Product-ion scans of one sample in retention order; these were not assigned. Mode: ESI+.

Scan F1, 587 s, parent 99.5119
78.9997:166 79.9980:140 88.0026:226 97.0086:999 97.9502:113 98.0050:210

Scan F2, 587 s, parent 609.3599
96.0210:39 108.0855:58 111.0403:39 115.0729:39 117.0906:63 119.0874:41 123.1192:45 135.0952:38 183.0612:38 217.1430:43 224.1046:43 251.2357:39 271.1139:49 271.1514:77 284.0317:38 312.2928:42 329.2462:55 412.3396:45 497.2357:46 607.3237:48 607.6149:44 609.3621:999

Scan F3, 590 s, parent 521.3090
95.0848:68 117.0871:46 133.1023:74 139.1104:36 155.0298:48 171.1712:43 184.0529:38 189.0834:38 208.0358:66 264.2692:49 271.1529:55 299.0617:96 301.0647:45 319.2608:42 335.1921:36 351.9093:49 357.1483:50 394.2428:39 477.2100:44 485.2829:51 519.3256:36 521.3071:999

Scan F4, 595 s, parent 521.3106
80.0853:47 132.9880:48 133.0831:54 155.0003:84 155.0375:56 159.1204:57 172.0206:50 199.0572:92 203.9963:49 261.9048:43 268.9958:47 271.1096:46 271.1530:49 274.9695:50 299.0617:116 326.9727:53 378.0791:46 409.2630:53 423.1241:53 463.3536:44 476.4014:53 521.3102:999

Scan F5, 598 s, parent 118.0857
76.9323:195 77.9325:36 78.9288:70 94.9450:92 98.9593:42 104.9424:59 118.0857:999

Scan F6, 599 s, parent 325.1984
95.0475:256 115.9625:531 116.9738:535 118.9665:227 125.0865:174 133.0155:251 138.0645:251 181.0862:179 193.0835:265 194.8688:174 202.8551:217 210.0808:188 228.8931:700 237.1434:236 243.8843:565 245.8818:260 249.0802:188 260.8448:270 261.8919:999 277.9119:203 279.9076:425 288.1015:193

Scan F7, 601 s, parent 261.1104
80.9464:216 95.0486:95 107.0312:54 120.9680:103 140.0152:62 170.1257:86 175.9985:108 183.9279:57 191.0847:76 200.0095:89 202.1328:86 210.8860:65 212.8768:70 218.9308:105 228.8895:92 234.8959:65 248.9302:59 251.8613:49 251.9084:173 256.8818:73 259.0511:149 261.1140:999

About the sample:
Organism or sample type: Homo sapiens
Acquired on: maXis
This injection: material: stool; treatment: antibiotic use within <6 months; clinical group: vaginal birth; extract: 90% EtOH
Title: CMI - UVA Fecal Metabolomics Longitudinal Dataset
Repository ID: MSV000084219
